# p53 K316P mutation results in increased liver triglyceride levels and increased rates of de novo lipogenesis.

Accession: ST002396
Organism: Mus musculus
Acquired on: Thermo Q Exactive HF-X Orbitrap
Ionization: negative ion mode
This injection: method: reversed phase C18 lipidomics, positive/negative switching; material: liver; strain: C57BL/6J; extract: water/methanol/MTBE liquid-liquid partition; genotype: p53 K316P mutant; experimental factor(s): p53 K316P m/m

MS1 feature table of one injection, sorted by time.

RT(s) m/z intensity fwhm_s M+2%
771 736.6833 6.7e5 7 -
771 636.6314 5.0e5 5 -
771 779.6017 2.0e5 10 -
771 280.9398 1.5e5 22 -
771 1233.8462 1.4e5 6 -
771 461.0041 1.1e5 6 -
771 489.0164 9.4e4 12 -
771 323.0131 7.7e4 7 -
772 827.7038 1.0e6 7 -
772 680.6565 3.8e5 10 -
772 358.9948 1.4e5 38 -
772 524.9979 1.2e5 15 -
772 458.9888 1.1e5 22 -
773 773.4965 6.3e5 12 68
773 783.5266 6.1e5 8 33
773 828.6527 4.0e5 7 -
773 744.5554 2.7e5 10 -
773 375.0068 2.5e5 14 -
773 832.5122 2.1e5 38 -
773 435.0232 1.9e5 20 -
773 415.0016 1.6e5 21 -
773 471.0073 1.5e5 12 -
773 487.0207 1.4e5 42 -
773 327.0065 1.3e5 36 -
773 394.9950 1.3e5 36 -
773 429.0169 1.3e5 23 -
773 452.9984 1.2e5 33 -
773 399.0069 1.2e5 34 -
773 333.1358 1.1e5 25 -
773 368.9979 1.1e5 29 -
775 870.6402 8.3e5 5 -
775 266.1516 5.5e5 80 -
775 618.6200 4.9e5 5 -
775 738.6620 4.5e5 11 -
775 218.7221 4.4e5 7 -
775 600.6103 4.0e5 5 -
775 914.7870 3.6e5 7 -
775 1387.1566 3.2e5 5 -
775 1415.9017 2.8e5 10 -
775 1367.9024 2.8e5 8 -
775 676.6254 2.6e5 4 -
775 286.9934 2.2e5 7 -
775 223.0282 2.2e5 8 -
775 1135.7552 2.0e5 22 -
775 525.0179 2.0e5 44 -
775 254.9865 1.9e5 26 -
775 833.5160 1.8e5 22 -
775 1566.9651 1.8e5 27 -
775 314.9874 1.7e5 18 -
775 667.6458 1.7e5 12 -
775 389.0045 1.5e5 27 -
775 830.4981 1.5e5 12 -
775 492.9916 1.4e5 12 -
775 385.0101 1.4e5 12 -
775 862.5423 1.4e5 19 -
775 249.9782 1.4e5 36 -
775 315.0071 1.3e5 14 -
775 480.9916 1.3e5 16 -
775 274.9949 1.3e5 16 -
775 372.9909 1.2e5 22 -
775 421.0108 1.2e5 15 -
775 339.0073 1.1e5 19 -
776 1393.9183 8.1e5 11 -
776 678.6416 5.0e5 7 -
776 743.5474 2.5e5 7 -
776 827.5659 2.0e5 42 -
776 499.0011 1.9e5 12 -
776 675.4977 1.7e5 40 -
776 454.0364 1.6e5 16 -
776 499.0204 1.5e5 31 -
776 475.0010 1.4e5 37 -
776 845.0743 1.3e5 33 -
776 298.9933 1.3e5 42 -
776 469.2845 1.3e5 12 -
776 331.0218 1.2e5 38 -
776 312.9916 8.5e4 12 -
777 710.6684 8.8e5 7 -
777 1014.7907 3.8e5 12 -
777 746.6453 2.8e5 7 -
777 312.9192 1.2e5 27 -
779 1441.9171 9.3e5 8 -
779 988.7767 7.3e5 8 -
779 1102.7915 5.1e5 20 -
779 990.7856 2.7e5 12 -
779 1011.7660 2.6e5 10 -
779 532.2144 2.5e5 19 -
780 1444.9395 6.1e5 10 -
780 1525.8884 4.4e5 8 -
780 1544.8666 2.8e5 8 59
780 863.6051 1.9e5 14 -
780 1559.9202 1.7e5 11 -
780 331.0004 1.4e5 15 -
780 322.9937 1.4e5 41 -
780 431.0133 1.4e5 9 -
780 485.0046 1.2e5 7 -
780 444.9919 1.1e5 19 -
780 280.9842 9.2e4 15 -
781 1491.9319 6.9e5 12 -
781 1552.9058 4.1e5 11 -
781 1483.9048 4.0e5 9 -
781 1593.8797 2.9e5 9 102
781 863.5056 2.7e5 8 -
781 1619.8843 2.6e5 11 -
781 1541.8683 1.8e5 7 -
781 1661.8713 1.5e5 7 -
781 609.5594 1.4e5 9 -
781 722.6667 1.4e5 8 -
781 1568.8748 1.3e5 8 -
781 498.0421 1.2e5 9 -
781 250.9946 1.1e5 9 -
781 290.9869 1.0e5 12 -
781 403.0003 1.0e5 11 -
781 549.0176 1.0e5 9 -
783 662.6467 9.2e5 11 -
783 1603.9121 6.9e5 11 -
783 1533.9210 4.4e5 14 -
783 1575.9062 3.2e5 7 107
783 1671.8988 3.1e5 8 -
783 722.9749 2.5e5 8 -
783 1665.9590 2.3e5 14 -
783 747.4814 2.2e5 5 -
783 1216.8324 2.1e5 9 -
783 473.2832 1.9e5 11 -
783 323.0132 1.6e5 8 -
783 320.9971 1.6e5 19 -
783 463.0008 1.4e5 12 -
783 387.0260 1.3e5 11 -
783 308.9975 1.3e5 8 -
783 496.1009 1.3e5 9 -
783 725.6428 1.3e5 7 -
783 483.0078 1.2e5 9 -
784 697.6554 1.2e6 5 -
784 1585.9376 9.7e5 7 49
784 686.6244 6.6e5 5 -
784 651.6500 6.2e5 5 -
784 1653.9286 4.0e5 5 -
784 1407.9318 3.2e5 7 -
784 1602.9198 3.0e5 5 -
784 1663.8751 2.2e5 8 -
784 720.6898 1.8e5 8 -
784 296.9968 1.6e5 9 -
784 350.9886 1.5e5 32 -
784 328.9844 7.9e4 8 -
786 694.6723 4.4e5 8 -
786 1151.8125 2.5e5 7 -
786 1620.8894 1.9e5 9 -
786 423.0076 1.5e5 42 -
786 893.0422 1.4e5 7 -
786 350.1260 1.1e5 7 -
786 363.0067 1.1e5 9 -
786 395.0123 8.7e4 9 -
787 1200.8342 3.7e5 42 -
787 1456.9364 3.4e5 5 -
787 236.9957 1.3e5 41 -
787 396.9909 1.1e5 11 -
788 698.6245 4.8e5 9 -
788 1033.8030 3.2e5 8 -
788 377.0857 1.9e5 8 -
788 433.0106 1.2e5 12 -
790 1561.9350 9.4e5 4 48
790 1059.8121 7.4e5 5 -
790 692.6573 6.5e5 5 -
790 1509.9187 4.4e5 4 -
790 1553.9042 3.7e5 12 -
790 1578.9149 3.7e5 9 -
790 1596.8885 3.5e5 4 -
790 1134.7528 2.9e5 40 -
791 1371.9233 4.5e5 5 -
791 724.6832 3.5e5 5 -
792 218.7246 1.2e6 11 -
794 649.0448 7.7e5 13 -
795 1543.8916 7.8e5 11 -
795 299.0685 5.1e5 26 -
796 1531.9184 6.4e5 27 -
798 1546.8868 1.1e6 9 -
802 1519.9581 8.6e5 7 -
802 1631.9377 3.6e5 7 -
803 1409.9526 8.6e5 10 47
803 1605.9230 6.4e5 10 -
803 1553.9122 6.2e5 12 -
803 1527.9094 5.7e5 11 -
803 1493.9435 5.6e5 8 -
803 1580.9327 4.0e5 7 -
803 1799.1111 4.0e5 12 -
803 1622.9028 3.6e5 7 -
803 440.9991 2.8e5 8 -
803 1615.8763 2.5e5 7 -
804 1457.9501 1.0e6 6 41
804 1511.9344 8.6e5 10 -
804 830.5941 3.9e5 43 -
804 326.1881 3.2e5 7 -
804 706.6733 2.5e5 7 -
804 1599.9053 2.3e5 8 -
806 736.4880 1.1e6 12 -
806 810.5313 7.0e5 43 -
806 231.9317 4.6e5 7 -
806 1184.8334 4.3e5 12 -
807 339.2002 8.6e5 100 -
807 834.5302 3.6e5 11 -
807 441.2536 2.9e5 10 -
808 711.4796 1.1e6 8 -
808 1529.9151 6.4e5 23 -
808 1581.9278 4.7e5 5 -
810 1371.9339 1.1e6 9 -
811 862.6868 6.0e5 7 -
811 1534.9392 6.0e5 9 -
813 1557.9338 7.0e5 12 -
813 885.5516 5.4e5 26 -
813 223.0281 2.7e5 12 -
813 312.9190 2.5e5 18 -
814 218.7195 1.0e6 9 -
814 1548.8986 7.0e5 11 75
815 1533.9283 4.4e5 12 -
817 1555.9274 7.3e5 8 -
817 1607.9352 6.8e5 15 -
817 297.1531 3.9e5 46 -
818 311.1690 1.1e6 100 -
818 1176.3566 3.7e5 11 -
818 863.5063 3.6e5 10 -
818 1575.9145 3.6e5 7 -
818 1521.9767 2.6e5 6 -
819 1523.9910 8.9e5 8 65
819 267.1440 1.2e5 24 -
821 1411.9645 8.0e5 7 -
821 1459.9670 5.9e5 7 -
821 736.4878 3.0e5 9 -
821 1188.8605 2.3e5 8 -
821 845.0751 2.2e5 32 -
821 322.9936 1.5e5 9 -
822 762.5090 3.6e5 28 -
822 1486.9840 3.1e5 5 -
822 854.5932 3.0e5 28 -
822 750.5031 2.8e5 11 -
822 768.5502 1.9e5 11 -
822 423.0075 1.8e5 8 -
822 310.1775 1.7e5 8 -
823 723.4789 8.1e5 13 -
823 731.4949 2.9e5 8 -
823 718.4890 2.3e5 5 -
823 1168.7285 2.1e5 9 -
823 738.6996 1.8e5 5 -
823 360.9907 1.4e5 9 -
823 507.5154 1.2e5 5 -
825 303.0271 2.3e5 65 -
825 254.9863 1.5e5 9 -
825 439.0015 1.3e5 5 -
825 204.9891 1.3e5 7 -
826 1189.3649 3.3e5 11 -
827 947.7355 5.6e5 7 -
827 1800.1222 4.3e5 14 -
827 1163.8538 3.7e5 16 -
827 1151.8531 3.3e5 5 -
827 279.2330 2.8e5 9 -
827 223.0282 2.3e5 13 -
827 373.0106 1.8e5 32 -
827 399.0070 1.4e5 26 -
827 471.0078 1.4e5 26 -
827 461.0043 1.4e5 23 -
829 1169.7410 8.4e5 7 -
829 1189.8697 8.1e5 7 -
829 1373.9491 7.5e5 8 38
829 699.4788 6.6e5 8 -
829 231.9315 6.5e5 12 -
829 1203.3803 5.5e5 7 -
829 1203.8820 3.8e5 8 -
829 281.2487 3.8e5 11 -
829 751.5106 3.7e5 11 -
829 1172.7597 3.3e5 7 -
829 897.6050 2.5e5 8 -
829 855.5973 2.3e5 23 -
829 1145.7371 2.1e5 5 -
829 306.9999 1.5e5 9 -
829 348.9913 1.5e5 33 -
829 331.0004 1.4e5 56 -
829 495.0077 1.2e5 86 -
829 250.9947 1.2e5 65 -
830 1489.9478 1.2e6 9 61
830 1550.9129 4.2e5 11 -
830 304.9838 2.4e5 11 -
830 454.0365 2.3e5 11 -
830 430.9953 2.0e5 22 -
830 350.9888 1.9e5 24 -
830 487.0203 1.6e5 35 -
830 1519.9613 1.6e5 20 -
830 358.9948 1.5e5 223 -
830 493.0111 1.5e5 80 -
830 370.9946 1.5e5 20 -
830 331.0218 1.4e5 20 -
830 353.0040 1.1e5 72 -
831 1463.9374 3.5e5 5 -
831 681.0365 3.3e5 19 -
831 312.1725 2.2e5 18 -
831 1395.9309 2.0e5 19 -
831 1525.9052 1.9e5 11 -
831 300.9914 1.6e5 129 -
831 264.9908 1.6e5 23 -
831 1151.3508 1.5e5 9 -
831 343.0000 1.4e5 102 -
831 513.0173 1.4e5 23 -
831 463.0016 1.3e5 33 -
831 479.0140 1.3e5 43 -
831 281.0027 1.3e5 35 -
833 1515.9569 8.6e5 8 56
833 1567.9825 7.7e5 7 -
833 1526.0086 5.0e5 9 55
833 1531.9332 3.8e5 8 -
833 413.0042 2.0e5 19 -
833 875.7158 2.0e5 7 -
833 379.0011 1.7e5 22 -
833 463.0213 1.7e5 23 -
833 431.0135 1.7e5 64 -
833 437.0039 1.6e5 20 -
833 451.0197 1.1e5 22 -
833 470.9894 1.1e5 12 -
834 1557.9420 3.3e5 5 -
834 750.7368 2.8e5 5 -
834 764.5232 2.6e5 26 -
834 752.7158 2.5e5 7 -
834 377.0860 2.3e5 22 -
834 313.0480 2.3e5 31 -
834 521.5310 1.6e5 11 -
834 451.0014 1.4e5 54 -
834 338.9881 1.4e5 56 -
835 1093.8927 2.3e5 11 -
835 1119.9067 2.3e5 5 -
835 1566.9658 1.7e5 23 -
835 1540.9600 1.7e5 5 -
835 380.9974 1.7e5 112 -
835 464.9982 1.4e5 90 -
837 1067.8760 3.6e5 7 -
837 742.5405 3.3e5 27 -
837 1461.9819 1.4e5 7 -
837 1796.2138 1.3e5 5 -
837 459.0082 1.2e5 15 -
837 377.0040 1.2e5 7 -
837 351.0074 1.1e5 11 -
838 1466.0207 6.3e5 7 52
838 1439.9990 5.6e5 8 -
838 242.9865 2.0e5 30 -
838 1202.8392 1.7e5 12 -
838 257.8193 1.4e5 22 -
838 442.0189 1.3e5 24 -
838 499.0207 1.3e5 56 -
838 672.4711 1.1e5 8 -
838 443.0137 9.6e4 8 -
838 498.0997 9.2e4 9 -
838 386.9886 8.6e4 49 -
840 1800.1227 4.5e5 12 -
840 1413.9817 3.9e5 7 31
840 451.0392 1.4e5 109 -
840 507.0079 1.3e5 52 -
840 271.0007 8.1e4 7 -
841 302.2027 1.6e5 22 -
841 490.9955 1.3e5 39 -
841 339.0072 1.2e5 16 -
841 318.9821 1.1e5 27 -
841 439.0405 8.6e4 10 -
841 381.0164 8.1e4 8 -
842 864.5386 1.8e5 19 -
842 736.4880 1.3e5 10 -
842 457.0105 1.1e5 109 -
844 1002.8514 5.6e5 8 -
844 863.5492 3.6e5 15 -
844 302.2191 2.0e5 31 -
844 342.1127 1.3e5 33 -
844 498.0424 1.3e5 106 -
844 501.0174 1.0e5 42 -
844 710.4721 8.4e4 7 -
844 431.0322 8.4e4 15 -
844 611.0357 8.3e4 15 -
845 925.7525 8.1e5 7 26
845 899.7362 8.0e5 7 44
845 242.1762 6.1e5 15 -
845 1153.3661 1.4e5 10 -
845 701.0219 8.3e4 18 -
846 1141.3668 2.6e5 8 -
846 1171.7558 2.0e5 8 -
846 387.1155 1.7e5 30 -
846 601.0309 1.0e5 23 -
846 273.0168 7.8e4 12 -
848 739.5109 9.8e5 8 -
848 341.1093 9.2e5 20 -
848 976.8365 5.5e5 6 -
848 1145.7425 2.9e5 8 -
848 1166.3745 2.8e5 10 -
848 975.7671 2.6e5 11 -
848 1179.3802 2.2e5 8 -
848 752.5187 2.0e5 11 -
848 218.7176 1.6e5 21 -
848 535.5474 1.6e5 11 -
848 551.0340 1.4e5 50 -
848 219.8454 1.3e5 16 -
848 319.0002 1.3e5 22 -
848 421.0108 1.2e5 50 -
848 255.8223 1.1e5 16 -
848 396.9915 1.1e5 22 -
848 425.0229 1.1e5 19 -
848 543.0280 1.1e5 10 -
848 410.9885 8.6e4 8 -
848 448.9855 8.0e4 10 -
